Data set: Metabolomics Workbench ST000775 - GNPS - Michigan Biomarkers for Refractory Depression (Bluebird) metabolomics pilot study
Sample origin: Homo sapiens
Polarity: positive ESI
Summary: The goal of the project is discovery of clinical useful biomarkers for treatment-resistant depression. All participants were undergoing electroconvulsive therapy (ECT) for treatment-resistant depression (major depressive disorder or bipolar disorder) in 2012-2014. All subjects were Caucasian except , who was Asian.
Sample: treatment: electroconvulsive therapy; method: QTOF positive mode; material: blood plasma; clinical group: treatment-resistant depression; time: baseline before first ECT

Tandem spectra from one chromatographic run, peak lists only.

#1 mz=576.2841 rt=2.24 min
strong (>30%): 576.2815 433.1527
medium (5-30%): 88.0769 377.0892
weak (<5%): 489.2132 321.0388 244.9983 520.2179 574.4393 221.0861

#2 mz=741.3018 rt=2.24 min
strong (>30%): 547.2692 253.0885 195.0360
medium (5-30%): 59.0623 683.2408 547.3414
weak (<5%): 741.3073 427.0057 681.3165 547.4290 637.1922 116.9688 621.0259 545.4942

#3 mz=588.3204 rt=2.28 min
strong (>30%): 588.3169
medium (5-30%): 433.1539 100.1128
weak (<5%): 377.0901 244.9994 83.0870 489.2166 321.0316 571.4371 195.0351 571.3049 468.1571

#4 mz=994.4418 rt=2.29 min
strong (>30%): 489.2169 994.4546 433.1555 506.2434
medium (5-30%): 377.0901 546.3497 865.2914 977.4092 921.3829 321.0389 977.4429
weak (<5%): 977.4871 934.3488 934.4362

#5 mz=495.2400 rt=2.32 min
strong (>30%): 239.0000 495.2357 217.0162
medium (5-30%): 301.0728 301.2175 377.1948
weak (<5%): 435.1545 435.2227 478.4047 59.0625 477.3850 301.1714 460.3365

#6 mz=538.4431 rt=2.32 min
strong (>30%): 503.4070 521.4260
medium (5-30%): 485.4052 538.4368 497.2651 497.2883 437.2027 467.3908 279.2394 405.3781 379.2947 521.1257 485.3857 281.0545

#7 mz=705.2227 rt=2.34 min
strong (>30%): 511.1954 455.1416 217.0153
medium (5-30%): 448.9995 511.3551 511.2303 184.0704 664.3880 448.9885 645.3803
weak (<5%): 449.0125 645.3176

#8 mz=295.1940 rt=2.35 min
strong (>30%): 295.1954
medium (5-30%): 195.0367 237.0834 116.9680 196.0422
weak (<5%): 134.9785 117.9673 56.9683 277.2095 71.9529 125.0290 195.0711 123.0840 221.1155

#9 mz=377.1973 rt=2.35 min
strong (>30%): 377.1955 256.9644
medium (5-30%): 295.1933 317.1813 317.2001 195.0313 274.9793 98.9746 342.3046
weak (<5%): 196.9197 316.9806 116.9661 360.3108 304.9067

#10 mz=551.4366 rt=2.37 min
strong (>30%): 551.4332 295.1944
medium (5-30%): 313.2064 491.2257 184.0736 516.4287 59.0628 232.9846 317.1093
weak (<5%): 490.2220 478.1912 431.1232 331.2162 313.0085

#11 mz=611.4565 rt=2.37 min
strong (>30%): 295.1933 551.4399
medium (5-30%): 576.4697 594.4802 551.4189 524.3690 558.4470 355.2248 491.2315 280.2434 551.2320 279.2325 490.2397 313.2166

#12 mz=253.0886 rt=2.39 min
strong (>30%): 195.0368 116.9686 59.0629
medium (5-30%): 253.0900 134.9792
weak (<5%): 114.9532 88.9380 152.9933

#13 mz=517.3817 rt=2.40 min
strong (>30%): 517.3837
medium (5-30%): 237.1457 461.1830 405.1278 239.1652 223.0571
weak (<5%): 195.0367 353.2478 301.2225 369.1602 323.1176 355.2121 349.0684 59.0646

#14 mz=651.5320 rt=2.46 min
strong (>30%): 651.5295 184.0745
medium (5-30%): 185.0741 59.0617 634.3234 593.4755
weak (<5%): 547.3581 487.2733 104.1086 457.3166 634.4762 195.0331 546.3419 524.3276

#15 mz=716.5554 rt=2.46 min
strong (>30%): 716.5524 699.5200
medium (5-30%): 524.3618 522.3613 546.3600 617.1782 503.2883 524.3990 133.0825 524.3818 656.4309 656.2491 184.0732 329.2913

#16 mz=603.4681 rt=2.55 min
strong (>30%): 321.2108 603.4630
medium (5-30%): 339.2215
weak (<5%): 543.2359

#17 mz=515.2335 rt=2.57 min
strong (>30%): 515.2352
medium (5-30%): 232.9790 250.9910 321.2180 148.8870
weak (<5%): 195.0401 146.8723 265.1782 190.9314 237.0880 498.3427

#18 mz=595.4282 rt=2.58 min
strong (>30%): 595.4335 401.1938
medium (5-30%): 577.4814 560.4809 559.4780 578.4776
weak (<5%): 279.2334 316.2042 435.3442 559.4568 535.3293 289.0683 405.3841 391.3544

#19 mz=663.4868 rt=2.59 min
strong (>30%): 321.2112 603.4641
medium (5-30%): 339.2186 381.2426
weak (<5%): 603.4090 603.2496 603.2802 495.2718 439.2035 195.0361

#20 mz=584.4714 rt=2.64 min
strong (>30%): 219.1743 220.1776
medium (5-30%): 584.4722 567.4523
weak (<5%): 371.2283 549.4518 203.1431 567.3582 204.1456 163.1115

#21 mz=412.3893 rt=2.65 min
strong (>30%): 412.3870 217.0172 59.0623 218.0220 232.9817 100.1120
medium (5-30%): 293.0004 293.0136 395.2378 149.0188 395.3122 352.0395 250.9896 148.8906

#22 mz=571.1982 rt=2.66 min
strong (>30%): 571.1956 195.0372 240.0787 59.0633 553.3848 500.4557 451.3254 371.2234 390.9775
medium (5-30%): 133.0996 216.1930

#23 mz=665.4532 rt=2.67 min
strong (>30%): 665.4579 471.3442 659.2851 184.0703
medium (5-30%): 638.3090 605.4005 655.3439 654.3240 581.2568 637.2825 581.2351 100.1132 217.0129 637.3623

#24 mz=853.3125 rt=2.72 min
strong (>30%): 853.3123 659.2850
medium (5-30%): 217.0177
weak (<5%): 793.2286

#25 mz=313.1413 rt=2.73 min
strong (>30%): 91.0558 149.0253
medium (5-30%): 313.1457 295.2347 65.0426 59.0652 81.0706 313.1379

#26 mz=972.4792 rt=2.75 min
strong (>30%): 637.3052
medium (5-30%): 654.3301 581.2418 972.4800
weak (<5%): 638.3070 525.1786

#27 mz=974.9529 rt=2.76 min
strong (>30%): 637.3008 659.2855 974.9606
medium (5-30%): 581.2453 654.3326 638.3047
weak (<5%): 639.3030 640.3113 525.1894 660.2804 639.3276

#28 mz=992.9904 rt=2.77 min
strong (>30%): 637.3031 695.3563
medium (5-30%): 581.2429 654.3243 654.3526
weak (<5%): 696.3934 59.0618 696.3412 638.3314 992.9944 659.2744

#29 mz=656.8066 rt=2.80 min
strong (>30%): 639.3093 583.2493 637.3046
medium (5-30%): 640.3121 581.2419 527.1840 582.2452 656.8066 638.3091 584.2514
weak (<5%): 654.3311 526.1818 525.1826 337.0242

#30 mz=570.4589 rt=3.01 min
strong (>30%): 570.4523 371.2241
medium (5-30%): 553.4737 517.4569 499.4461 133.0850 535.4535 553.4214 535.4724 377.3389
weak (<5%): 89.0624 177.1137 481.4337 445.0175

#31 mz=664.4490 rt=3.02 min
strong (>30%): 664.4500
medium (5-30%): 184.0723 584.4672
weak (<5%): 608.3800 629.5096 608.4113 604.2587 195.0300 568.3080 602.1477 555.4503 552.3413 496.2720 440.2115

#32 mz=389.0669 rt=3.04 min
strong (>30%): 195.0355
medium (5-30%): 116.9680 371.0540 389.0682
weak (<5%): 134.9786

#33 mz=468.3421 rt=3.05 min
strong (>30%): 433.3669 415.3579 283.1758 405.3683
medium (5-30%): 451.3851 387.3564 451.3686 151.1160 133.0889 433.2518 283.1957 397.3440 221.1543 89.0632

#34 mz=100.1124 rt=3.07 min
strong (>30%): 55.0570 83.0876 100.1141
weak (<5%): 53.0427 59.0622 67.0589

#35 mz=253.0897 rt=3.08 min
strong (>30%): 195.0356 116.9680 59.0627
medium (5-30%): 253.0905 134.9786
weak (<5%): 152.9894 88.9378

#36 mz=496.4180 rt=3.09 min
strong (>30%): 496.4214 283.1754 184.0758
medium (5-30%): 133.0858 479.3725 461.3993 443.3922 478.3321 111.0943 104.1063
weak (<5%): 111.1017 443.4093 326.3168 89.0606

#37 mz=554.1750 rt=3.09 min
strong (>30%): 371.0989 355.0710
medium (5-30%): 281.0497 223.0639 267.0025 554.1772 207.0303 519.1530 297.0847
weak (<5%): 537.1429 537.4533 341.0264 537.1646 225.0431

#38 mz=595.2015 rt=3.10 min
strong (>30%): 595.1969 560.4764 578.4872
medium (5-30%): 59.0623 542.4619 578.5133 542.4808 524.4521 401.1890 541.4594 406.3884 535.1935 559.4740 401.2112

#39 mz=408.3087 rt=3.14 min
strong (>30%): 250.1779 408.3115 221.1758 266.1731
medium (5-30%): 362.3035 406.2913 81.0190 248.1636 206.1508 178.1222 149.0232 195.1241 192.1377 94.0263

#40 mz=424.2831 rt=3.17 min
strong (>30%): 424.2846 239.1485 323.2286 407.3449 407.3265 389.3363 237.1500 363.9373
medium (5-30%): 133.0876 407.2645 149.0248 89.0611 266.1714 406.3920

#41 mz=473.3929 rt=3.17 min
strong (>30%): 195.0343 279.0973 88.0777 456.2777
medium (5-30%): 116.9704 237.0952 237.0768 279.1221 134.9753

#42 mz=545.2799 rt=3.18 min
strong (>30%): 435.1682 229.0029
medium (5-30%): 272.0556 183.0428 240.0869 379.1073 152.9821 91.0557 378.8659
weak (<5%): 240.1079 527.4583 272.0410 144.9502 397.1853

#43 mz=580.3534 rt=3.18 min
strong (>30%): 195.0362
medium (5-30%): 580.3507 116.9685 562.5009 562.4727
weak (<5%): 545.4559 544.2765 539.3554 545.3149 524.3819 520.3563 59.0705 134.9751

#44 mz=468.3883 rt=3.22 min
strong (>30%): 433.3680 415.3589 405.3660 468.3893 283.1707 451.3903
medium (5-30%): 133.0848 397.3487 307.2633 309.2103 249.2606 89.0580 100.1126 415.3940

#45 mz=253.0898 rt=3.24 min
strong (>30%): 195.0368 116.9680 59.0631
medium (5-30%): 253.0913 134.9781
weak (<5%): 152.9889 88.9363 114.9529

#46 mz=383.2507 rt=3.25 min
strong (>30%): 323.2252
medium (5-30%): 383.2527 341.2354 324.2290
weak (<5%): 323.2661

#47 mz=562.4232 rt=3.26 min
strong (>30%): 562.4197 217.0182
medium (5-30%): 218.0222 104.1062
weak (<5%): 184.0724 327.2169 443.2656 368.2928 502.2610 368.2738 502.2915 501.2867

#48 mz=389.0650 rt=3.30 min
strong (>30%): 195.0367
medium (5-30%): 116.9680 371.0536 329.2434 389.0657
weak (<5%): 134.9781

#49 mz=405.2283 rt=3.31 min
strong (>30%): 405.2276
medium (5-30%): 345.2226 195.0348 323.2226 345.1937 116.9716 370.3286
weak (<5%): 132.9596 59.0628 69.0728 81.0720 150.1390 387.2783 57.0702

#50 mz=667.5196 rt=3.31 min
strong (>30%): 667.5142
medium (5-30%): 323.2266 607.4975 309.2112 383.2482 341.2371
weak (<5%): 625.5233 327.2159 563.2595 353.2348 649.5138 607.4236 607.4567

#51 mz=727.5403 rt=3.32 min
strong (>30%): 667.5165
medium (5-30%): 443.2669 309.2094 323.2254 607.4981 383.2484 727.5378
weak (<5%): 327.2194 341.2377 668.5146

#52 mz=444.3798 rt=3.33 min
strong (>30%): 444.3789 59.0628 324.2289
medium (5-30%): 384.2498 310.2132 323.2259
weak (<5%): 367.2755 311.2004 309.2122 100.1130 328.2266 342.2315 324.2602 402.2635

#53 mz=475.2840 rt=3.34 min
strong (>30%): 475.2839
medium (5-30%): 363.1701 148.9960 327.2965 307.1085 295.1977
weak (<5%): 429.3766 281.0941 195.0321 419.2440

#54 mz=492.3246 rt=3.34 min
strong (>30%): 363.1702 419.2314 475.2906 307.1116 475.2794 251.0470
medium (5-30%): 383.0449 363.1914 86.1086 100.1212
weak (<5%): 475.3311

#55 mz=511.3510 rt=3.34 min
strong (>30%): 511.3474 390.9734
medium (5-30%): 59.0640 304.8658 217.0164 184.0721
weak (<5%): 408.9939 407.2718 304.8510 214.9537

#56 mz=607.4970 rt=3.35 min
strong (>30%): 323.2245 607.4967
medium (5-30%): 341.2314 547.2361 413.2626 549.3685 219.1742 547.2551 195.0393 301.1344 217.0204 549.3194 547.2780
weak (<5%): 487.2186

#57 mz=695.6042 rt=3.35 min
strong (>30%): 580.5399 411.0459 351.3084 635.4706 217.0184
medium (5-30%): 59.0629 695.6064 501.3821 429.0375 329.2498 635.4301 501.3738 517.2593 501.3536

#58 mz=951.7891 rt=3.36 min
strong (>30%): 667.5186
medium (5-30%): 951.7929 607.4946 891.7657
weak (<5%): 667.4646 607.5205 309.2177 891.7226 323.2283 217.0206

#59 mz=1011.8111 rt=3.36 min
strong (>30%): 667.5241 1011.8043
medium (5-30%): 951.7836 727.5919 951.5787
weak (<5%): 951.7322 727.5251 891.4653 809.6340 441.9905 635.5159 947.7753

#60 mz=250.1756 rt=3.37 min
strong (>30%): 250.1743 191.1600
medium (5-30%): 233.2108 203.0889 204.1840 100.1190 233.1116
weak (<5%): 55.0619
